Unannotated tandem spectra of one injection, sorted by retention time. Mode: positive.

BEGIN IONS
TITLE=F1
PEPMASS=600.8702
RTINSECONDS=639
135.001 9
158.963 30
191.033 10
200.945 22
226.952 100
227.955 13
233.116 12
240.090 13
242.929 13
256.954 8
258.917 9
268.952 8
294.942 8
307.162 9
315.155 11
326.898 16
359.661 12
362.928 28
394.891 9
395.899 11
397.216 10
404.933 9
430.923 34
431.937 13
434.908 9
447.890 9
462.877 8
498.906 19
498.957 10
502.885 9
533.260 9
558.216 9
558.488 10
559.492 10
567.897 12
570.860 9
END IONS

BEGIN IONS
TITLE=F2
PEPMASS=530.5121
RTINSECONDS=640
114.908 7
129.984 17
140.146 13
141.151 22
158.153 10
158.964 64
158.995 6
192.916 16
200.954 14
216.932 17
218.915 17
220.936 12
221.973 12
226.953 100
226.982 9
227.961 8
250.163 18
261.096 10
267.056 12
282.886 12
287.112 15
343.257 14
357.156 14
358.926 16
365.144 8
374.937 11
393.165 11
427.810 13
430.945 19
465.248 9
473.330 20
482.381 24
486.200 11
497.797 13
523.757 8
526.452 6
END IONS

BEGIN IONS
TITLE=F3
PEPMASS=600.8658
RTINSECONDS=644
90.988 20
158.965 59
158.994 17
200.951 31
226.949 84
227.960 12
228.959 13
230.923 12
243.940 22
268.938 13
276.931 13
294.937 24
296.933 13
299.084 13
326.076 16
331.203 13
336.242 13
336.934 20
362.930 76
363.937 14
380.952 20
394.886 20
430.914 100
431.917 21
449.187 14
467.197 15
498.900 28
501.389 15
515.439 16
531.425 14
531.522 13
540.345 14
552.683 23
556.832 13
566.890 14
598.892 13
END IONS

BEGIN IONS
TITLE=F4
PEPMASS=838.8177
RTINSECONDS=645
158.963 8
217.100 11
226.950 60
227.950 8
294.935 7
311.932 8
358.290 6
359.881 8
360.327 9
362.927 37
407.907 7
430.910 100
431.902 13
431.930 13
432.914 8
463.294 11
469.927 7
494.566 8
495.562 8
498.900 49
500.915 23
503.417 8
511.248 7
537.912 9
566.888 98
567.888 17
568.890 13
569.886 14
634.874 30
635.877 11
702.861 38
703.864 21
770.848 8
772.947 6
774.896 7
838.815 8
END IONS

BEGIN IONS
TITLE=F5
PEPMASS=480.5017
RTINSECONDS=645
129.983 4
142.938 5
158.964 5
163.070 7
200.949 6
216.921 5
226.945 5
227.878 2
230.064 6
230.243 3
244.260 8
256.260 5
257.268 3
275.088 4
312.829 2
326.334 5
326.362 6
340.370 5
343.134 6
347.092 3
352.958 5
360.954 4
361.174 4
361.957 5
391.250 5
405.350 6
413.258 4
462.215 4
477.895 2
478.195 4
480.508 100
END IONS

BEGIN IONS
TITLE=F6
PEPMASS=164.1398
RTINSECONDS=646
91.070 16
106.058 13
107.073 12
115.052 12
118.071 15
120.080 14
121.092 12
122.095 18
134.012 14
134.096 45
135.103 100
136.109 25
136.154 8
144.179 4
146.097 11
148.110 16
149.117 44
150.122 12
162.131 13
164.142 47
END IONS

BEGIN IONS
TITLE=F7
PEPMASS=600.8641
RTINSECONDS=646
59.912 5
153.050 7
158.960 21
158.982 5
160.968 6
200.950 9
226.950 100
227.957 8
241.002 5
259.912 9
265.953 17
294.939 13
327.093 5
331.170 8
362.932 54
363.250 8
378.886 7
391.184 8
394.893 6
395.048 8
430.913 15
431.903 8
431.939 7
434.897 7
462.857 6
465.229 5
472.884 8
493.541 7
498.901 23
499.898 7
502.490 6
502.869 7
564.858 7
566.886 19
598.331 9
598.424 7
END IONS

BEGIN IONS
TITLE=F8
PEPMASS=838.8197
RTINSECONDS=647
96.919 5
158.962 8
210.798 4
226.950 89
227.957 6
242.928 5
265.973 5
294.936 11
335.155 5
353.085 5
362.927 62
363.931 5
375.949 5
412.859 5
430.381 5
430.913 100
431.910 8
432.914 4
440.539 5
465.220 5
494.551 7
494.602 4
495.577 5
498.898 27
500.907 5
501.447 4
520.902 4
551.350 5
556.850 5
566.885 17
566.936 4
613.316 5
634.888 8
697.484 4
770.832 4
777.992 5
END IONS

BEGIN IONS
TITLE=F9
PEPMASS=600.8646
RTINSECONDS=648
158.963 18
160.973 13
192.948 9
200.958 7
226.951 100
227.182 8
227.960 8
235.131 8
259.919 13
265.957 8
290.198 8
291.121 9
294.939 11
313.118 7
318.260 10
319.123 8
336.922 11
352.894 7
362.927 46
394.870 8
394.897 9
395.103 9
397.111 13
430.916 46
431.910 10
435.200 7
467.872 10
491.416 11
498.906 31
502.892 12
505.850 10
542.150 10
561.085 10
566.895 18
573.213 8
598.448 7
END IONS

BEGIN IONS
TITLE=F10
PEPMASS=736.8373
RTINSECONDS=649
159.963 11
226.952 65
227.952 13
257.063 12
259.170 16
294.944 31
295.947 14
351.219 17
362.924 60
363.940 14
411.943 17
430.912 100
432.922 15
451.220 11
464.905 11
489.414 18
495.557 12
496.559 13
498.911 53
499.913 13
500.888 13
514.881 16
532.084 16
549.177 14
566.890 28
566.949 13
604.856 12
634.862 23
635.895 13
667.371 14
696.384 12
702.861 20
703.075 13
728.822 12
734.474 15
734.647 16
END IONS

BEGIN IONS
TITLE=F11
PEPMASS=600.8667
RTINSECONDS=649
121.988 6
158.965 29
176.967 7
197.082 6
200.951 8
226.953 100
228.949 11
239.963 7
242.913 8
265.965 10
276.922 11
294.941 20
299.085 7
326.901 8
336.921 14
362.926 14
367.830 6
373.031 8
401.213 7
430.914 28
431.913 7
432.918 8
433.013 10
434.908 6
439.898 8
451.879 7
463.859 7
465.085 9
475.278 7
498.901 14
499.891 8
535.201 7
537.307 10
553.814 9
566.893 13
583.814 7
END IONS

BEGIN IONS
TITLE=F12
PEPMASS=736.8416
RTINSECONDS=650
158.965 26
216.921 11
226.952 100
227.966 12
228.950 17
265.966 11
268.960 17
325.016 14
336.927 11
362.931 49
363.950 14
393.309 12
405.920 11
408.313 12
430.915 63
431.915 11
477.356 14
485.882 10
491.046 11
494.578 15
495.550 10
495.586 11
498.907 20
499.915 12
566.893 24
601.218 10
634.872 13
634.909 11
635.847 15
636.871 13
666.823 11
670.993 16
697.301 11
702.858 24
703.965 14
705.465 13
END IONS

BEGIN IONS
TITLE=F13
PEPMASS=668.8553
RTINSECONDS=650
150.153 14
158.961 24
216.926 12
226.953 92
227.952 20
255.974 12
266.969 12
293.103 10
294.942 21
297.066 12
302.147 11
336.935 11
348.971 13
362.932 100
364.924 10
379.930 12
420.879 10
430.405 11
430.678 16
430.919 56
430.965 11
432.928 19
450.870 11
464.902 11
465.223 14
466.259 14
527.939 15
566.890 13
567.906 25
589.167 10
590.476 12
629.371 17
634.869 10
641.178 10
666.587 13
667.336 15
END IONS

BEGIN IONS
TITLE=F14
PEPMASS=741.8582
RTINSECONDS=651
130.007 17
158.962 42
171.942 13
198.853 14
200.950 26
205.075 14
221.968 15
226.953 100
227.962 15
228.945 18
243.948 14
244.922 15
263.122 16
265.964 51
294.945 15
295.952 14
296.942 14
297.148 14
310.899 14
333.949 35
336.926 58
362.918 17
378.898 22
401.941 16
404.923 31
411.073 14
411.121 14
430.934 14
458.390 18
469.130 19
470.947 15
498.905 14
506.845 15
520.585 14
638.907 17
655.560 17
END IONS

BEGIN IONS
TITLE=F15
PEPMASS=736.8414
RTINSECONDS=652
135.010 10
158.963 30
197.975 8
226.951 100
227.947 21
229.735 7
229.952 8
251.995 8
254.923 7
257.114 9
285.012 7
293.184 8
294.938 8
311.927 8
352.900 8
362.150 10
362.924 21
413.266 9
420.887 9
422.890 10
430.915 45
431.916 8
449.910 10
465.232 9
473.913 8
494.566 9
495.863 8
497.247 11
498.902 15
515.754 10
530.850 10
567.030 8
626.784 7
634.864 17
702.877 11
732.680 8
END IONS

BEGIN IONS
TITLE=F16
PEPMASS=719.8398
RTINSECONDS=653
120.002 10
158.964 20
174.948 11
200.954 11
221.973 13
226.952 100
242.930 19
243.943 16
294.936 20
295.960 10
310.919 16
311.052 10
311.922 23
322.972 12
336.984 15
362.929 18
364.930 10
379.918 25
381.294 11
381.920 11
413.269 10
430.918 17
464.883 9
464.913 9
465.226 17
470.944 11
472.907 9
498.905 14
508.573 13
541.892 10
566.891 11
583.626 9
605.896 11
608.880 9
626.843 17
653.341 9
END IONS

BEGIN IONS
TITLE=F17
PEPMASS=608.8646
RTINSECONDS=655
106.951 12
135.005 14
158.964 15
200.952 100
221.969 15
226.949 30
227.960 14
243.946 12
265.971 33
268.925 12
268.949 14
270.982 17
294.944 17
331.145 18
333.955 13
336.926 76
337.030 15
337.923 12
362.915 26
362.939 32
366.128 16
401.932 21
403.958 16
404.919 54
409.759 15
430.909 16
438.362 13
441.312 12
447.905 36
498.928 12
514.870 13
537.919 13
538.995 13
541.896 13
584.004 16
606.632 13
END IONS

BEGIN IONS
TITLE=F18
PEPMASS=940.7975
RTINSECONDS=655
158.962 55
226.950 100
226.987 12
228.908 10
242.928 13
265.967 11
270.972 12
294.938 20
362.933 43
421.481 9
430.905 26
460.387 11
495.564 15
498.899 18
530.902 11
531.490 13
566.872 10
566.908 11
566.965 11
585.920 11
608.884 12
634.897 25
635.872 9
641.374 12
702.824 11
713.342 12
729.512 12
735.831 9
737.905 11
756.866 9
770.815 12
802.903 14
805.217 10
824.956 10
838.827 10
839.827 12
END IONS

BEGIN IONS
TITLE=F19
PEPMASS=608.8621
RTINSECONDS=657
129.984 18
145.957 10
158.962 11
197.969 14
200.950 100
201.955 9
218.919 9
226.950 10
243.942 12
249.117 9
250.142 8
265.959 22
266.918 8
268.939 12
268.968 9
285.255 9
294.940 8
301.214 12
335.184 9
335.227 10
336.930 17
349.968 9
362.988 9
363.250 8
378.910 10
378.937 8
380.131 11
385.226 10
393.281 11
404.910 9
408.900 9
434.896 9
473.264 10
494.575 9
515.872 8
538.795 11
END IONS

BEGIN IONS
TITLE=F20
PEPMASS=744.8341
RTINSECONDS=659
155.026 20
158.961 25
200.980 17
205.038 16
216.915 22
226.950 97
226.992 17
294.934 19
311.942 14
333.956 14
336.924 35
362.921 27
367.102 16
385.233 15
401.931 37
401.968 21
404.914 56
431.941 15
447.900 19
469.926 28
472.901 100
474.949 15
511.913 15
515.880 23
537.895 25
540.887 21
541.893 14
575.515 15
582.867 15
588.584 17
608.875 27
634.903 18
650.867 26
669.166 14
701.039 15
741.437 15
END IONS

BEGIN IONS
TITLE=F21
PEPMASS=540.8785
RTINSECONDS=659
122.097 7
129.987 13
130.981 11
131.837 5
135.003 10
153.052 10
158.962 39
197.968 11
199.985 9
200.950 100
203.102 7
226.947 25
227.175 7
232.920 9
238.103 9
239.961 15
242.931 10
261.151 7
265.956 23
269.006 13
270.974 8
310.927 11
327.240 9
336.927 12
337.124 15
378.913 9
502.533 10
536.772 13
537.358 8
538.591 8
539.251 8
END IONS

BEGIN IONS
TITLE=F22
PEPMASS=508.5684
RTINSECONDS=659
160.967 26
175.937 38
181.088 48
200.946 31
209.142 55
223.055 45
226.949 100
234.173 76
239.964 52
242.924 27
243.942 45
250.189 47
252.126 56
253.287 55
254.286 54
257.274 51
265.103 40
270.305 48
277.182 40
310.131 53
313.166 71
340.211 34
371.151 54
373.159 34
448.219 54
448.312 43
451.283 67
469.349 45
503.167 29
505.365 24
506.283 43
506.341 69
506.571 46
END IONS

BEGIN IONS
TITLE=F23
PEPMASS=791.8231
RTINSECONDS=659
226.949 100
227.043 15
227.956 18
242.927 16
265.969 13
321.219 13
334.924 22
336.927 17
362.925 23
367.231 15
404.918 14
421.912 18
432.918 13
447.910 21
452.087 14
470.937 19
473.908 13
498.906 41
517.219 14
520.937 16
524.003 15
540.873 30
540.907 15
556.861 15
567.901 14
590.948 20
608.884 16
625.663 14
634.862 17
654.935 14
669.614 12
673.880 15
719.860 14
749.081 14
770.827 26
789.775 13
END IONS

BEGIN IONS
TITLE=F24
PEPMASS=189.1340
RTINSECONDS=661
130.063 14
132.068 15
134.095 100
135.102 9
136.073 16
146.087 16
149.119 50
149.191 4
151.124 13
159.091 14
160.105 18
172.113 20
174.120 17
175.139 13
END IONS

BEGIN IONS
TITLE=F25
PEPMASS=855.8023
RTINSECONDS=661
115.052 15
158.963 26
226.951 100
243.932 12
244.992 16
352.901 12
362.919 36
364.929 12
369.192 15
378.905 17
379.915 49
381.305 13
404.921 14
413.336 14
430.909 36
433.260 15
436.264 12
446.883 21
447.905 25
449.900 12
452.182 11
462.885 13
464.880 15
472.915 18
472.997 11
514.870 17
566.881 31
584.885 16
585.872 14
606.921 16
634.876 16
674.932 14
741.890 15
809.872 11
812.853 11
853.575 12
END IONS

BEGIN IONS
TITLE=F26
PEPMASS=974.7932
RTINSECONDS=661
158.962 29
159.972 17
200.945 12
202.961 14
226.951 100
242.924 12
294.951 25
362.926 58
390.422 11
404.908 16
430.910 100
431.006 17
431.920 28
432.922 26
442.179 11
446.891 13
465.226 13
494.559 16
498.898 86
500.036 12
566.829 17
566.890 94
567.887 13
568.892 12
593.829 13
634.865 55
640.841 14
702.869 52
770.847 13
838.814 13
838.866 11
840.988 15
844.837 12
906.844 22
912.767 12
913.807 11
END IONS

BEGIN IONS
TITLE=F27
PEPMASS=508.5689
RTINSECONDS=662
57.903 33
158.977 76
177.091 100
181.081 59
226.949 32
232.979 76
235.125 79
235.165 64
243.941 65
254.287 77
256.265 67
257.271 97
257.295 59
264.156 61
265.961 56
271.317 50
291.145 55
308.145 45
337.221 58
339.142 47
348.259 89
370.119 86
371.149 30
386.277 55
469.334 70
492.542 64
505.382 61
505.534 35
506.317 56
506.332 52
506.385 73
506.574 59
END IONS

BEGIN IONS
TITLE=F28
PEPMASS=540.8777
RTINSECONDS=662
129.989 22
135.003 14
158.967 12
162.051 16
174.953 15
176.935 11
197.970 9
200.952 100
200.987 18
201.761 4
201.962 14
221.967 10
226.950 50
227.120 15
227.952 9
265.960 17
268.958 4
269.007 12
272.909 8
295.936 9
301.218 11
307.161 14
309.972 9
422.254 15
429.330 15
437.201 8
482.354 8
497.387 7
539.311 8
END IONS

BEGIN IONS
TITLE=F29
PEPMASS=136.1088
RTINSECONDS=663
91.053 7
92.051 8
92.072 8
93.071 9
96.082 6
104.053 7
105.068 5
106.064 29
107.071 6
108.076 7
118.064 14
119.071 6
120.081 62
121.089 100
122.089 8
134.094 25
136.111 34
END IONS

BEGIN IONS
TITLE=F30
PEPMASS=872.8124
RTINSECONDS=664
90.971 16
218.914 12
226.950 100
227.954 26
243.937 11
295.956 10
326.986 12
362.926 39
362.970 14
363.942 16
430.914 46
431.902 13
463.891 12
465.199 10
498.903 24
531.095 10
538.935 13
540.886 12
566.894 20
567.880 13
568.903 12
598.840 13
599.852 12
600.820 13
603.201 11
635.875 13
639.114 10
666.839 12
693.857 12
702.855 27
704.873 11
722.594 12
738.127 15
744.858 11
792.841 14
870.774 10
END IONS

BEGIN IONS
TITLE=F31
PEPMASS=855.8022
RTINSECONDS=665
158.968 9
167.878 9
200.950 9
226.953 100
227.960 8
242.916 9
270.976 11
294.939 13
354.894 10
362.929 17
378.900 11
378.950 14
379.919 9
380.917 9
401.925 10
430.926 18
430.999 18
431.927 9
446.898 11
448.910 11
491.439 9
511.898 9
511.939 11
514.897 10
515.895 12
517.900 8
540.993 10
556.851 8
582.851 8
583.891 9
626.841 11
628.856 9
634.869 10
719.847 8
812.832 9
844.784 8
END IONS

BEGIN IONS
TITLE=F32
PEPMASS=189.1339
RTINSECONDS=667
108.907 13
120.969 15
130.090 14
132.077 14
134.102 100
135.104 13
148.127 12
149.129 30
159.095 9
171.113 13
172.106 9
172.127 10
174.086 16
174.117 21
174.138 12
187.142 13
END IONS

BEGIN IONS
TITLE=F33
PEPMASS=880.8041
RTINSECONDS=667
158.976 16
200.955 14
226.961 100
227.966 20
228.961 15
242.928 16
265.970 16
294.956 23
311.959 19
336.938 18
362.943 27
404.949 15
430.933 27
431.932 14
465.240 13
469.934 26
498.925 20
499.932 19
538.926 14
540.899 35
566.888 17
566.994 14
605.910 29
606.937 16
608.891 25
608.923 18
649.558 15
673.920 15
677.010 19
704.882 17
743.094 21
770.882 16
770.921 14
771.883 16
783.934 14
786.857 15
END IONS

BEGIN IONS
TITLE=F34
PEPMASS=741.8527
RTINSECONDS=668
129.995 19
139.082 16
158.974 36
200.958 57
207.112 14
226.965 88
235.140 17
262.883 16
265.976 38
295.961 13
304.927 17
336.944 100
337.951 16
352.913 13
353.099 14
362.948 14
379.946 14
390.898 15
395.959 16
403.175 17
404.934 23
430.952 15
438.213 15
469.953 15
472.878 17
472.946 15
487.286 15
498.920 16
502.012 14
503.891 23
540.921 21
592.859 16
613.476 15
674.832 17
702.881 19
738.538 13
END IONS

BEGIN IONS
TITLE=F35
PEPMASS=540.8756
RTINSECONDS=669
130.007 10
135.021 23
158.989 37
174.962 9
174.986 12
175.980 12
198.002 21
200.981 100
201.185 5
201.983 16
202.982 12
203.096 9
226.986 22
230.972 14
266.003 26
282.324 9
294.977 15
311.975 10
312.175 10
329.016 16
336.963 15
337.007 13
338.968 9
339.027 12
353.286 12
360.211 10
379.959 10
380.397 8
434.944 14
448.826 6
473.088 9
474.322 9
496.434 9
538.676 6
END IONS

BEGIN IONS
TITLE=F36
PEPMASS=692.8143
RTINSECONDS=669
106.969 11
149.042 11
158.987 11
200.979 24
201.980 14
216.951 26
226.986 100
227.983 11
266.000 18
276.989 11
279.205 9
285.032 11
294.987 12
325.197 9
336.973 10
336.982 15
352.944 17
353.960 10
354.413 10
354.952 9
362.981 15
363.964 13
366.963 11
404.975 13
420.954 12
430.974 11
453.400 11
469.963 12
472.970 13
475.137 13
485.015 10
502.948 10
543.083 12
609.941 9
610.944 12
665.688 10
END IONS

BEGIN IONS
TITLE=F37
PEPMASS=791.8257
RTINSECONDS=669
86.039 11
158.980 14
179.096 17
200.971 10
205.080 10
226.984 100
240.793 10
243.977 16
244.981 10
265.998 10
336.976 23
362.979 41
401.988 10
412.365 11
430.979 18
431.039 12
439.222 10
447.971 13
448.938 12
449.008 14
465.271 10
469.988 15
472.966 10
475.003 14
490.981 15
498.975 14
499.259 12
515.976 12
517.971 16
585.004 12
606.505 13
634.982 10
635.037 12
675.993 10
744.962 15
774.990 10
END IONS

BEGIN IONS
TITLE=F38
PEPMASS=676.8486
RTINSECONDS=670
200.972 33
226.974 26
227.977 12
228.982 29
242.951 19
243.965 17
265.987 19
268.998 14
294.973 14
300.965 25
312.231 15
320.216 16
336.966 100
352.930 12
362.961 47
364.970 15
401.984 14
404.956 76
406.001 17
407.011 17
430.967 15
431.040 19
431.952 16
432.959 15
446.914 14
453.210 13
470.966 13
472.954 24
498.978 13
511.963 12
541.936 24
583.938 12
607.595 14
644.957 13
650.925 12
651.917 12
END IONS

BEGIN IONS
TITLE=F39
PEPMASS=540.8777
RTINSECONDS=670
158.983 20
197.104 20
200.972 100
201.971 20
226.981 61
242.941 20
243.974 14
265.992 27
266.995 12
268.970 22
269.154 14
270.998 18
282.320 16
285.355 14
289.248 12
294.970 21
333.980 13
336.960 72
337.012 22
337.967 13
339.909 14
362.949 12
363.215 19
388.175 14
401.981 13
404.955 22
406.993 15
426.009 19
430.947 19
447.946 13
451.296 15
474.356 15
481.903 12
497.303 15
515.965 14
536.473 21
END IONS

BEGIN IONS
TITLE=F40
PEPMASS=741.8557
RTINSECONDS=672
158.961 32
158.990 17
200.953 34
201.962 13
217.084 15
226.951 100
227.949 16
228.960 13
231.057 12
243.949 14
265.965 58
266.968 28
268.956 22
333.933 13
336.928 20
337.927 13
362.918 14
375.322 14
378.874 15
379.901 14
381.305 18
401.930 27
404.921 25
420.878 17
430.395 13
446.899 14
447.902 16
469.914 29
470.962 18
472.910 17
502.880 13
535.210 18
540.880 18
671.794 15
678.849 13
739.590 13
END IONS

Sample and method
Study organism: Scleractinia
Mass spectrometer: maXis
Preparation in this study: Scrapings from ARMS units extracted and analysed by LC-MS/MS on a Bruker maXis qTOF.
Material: ARMS unit scrapings
Setting: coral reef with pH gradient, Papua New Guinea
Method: maXis qTOF LC-MS
Title: Papua New Guinea pH gradient ARMS
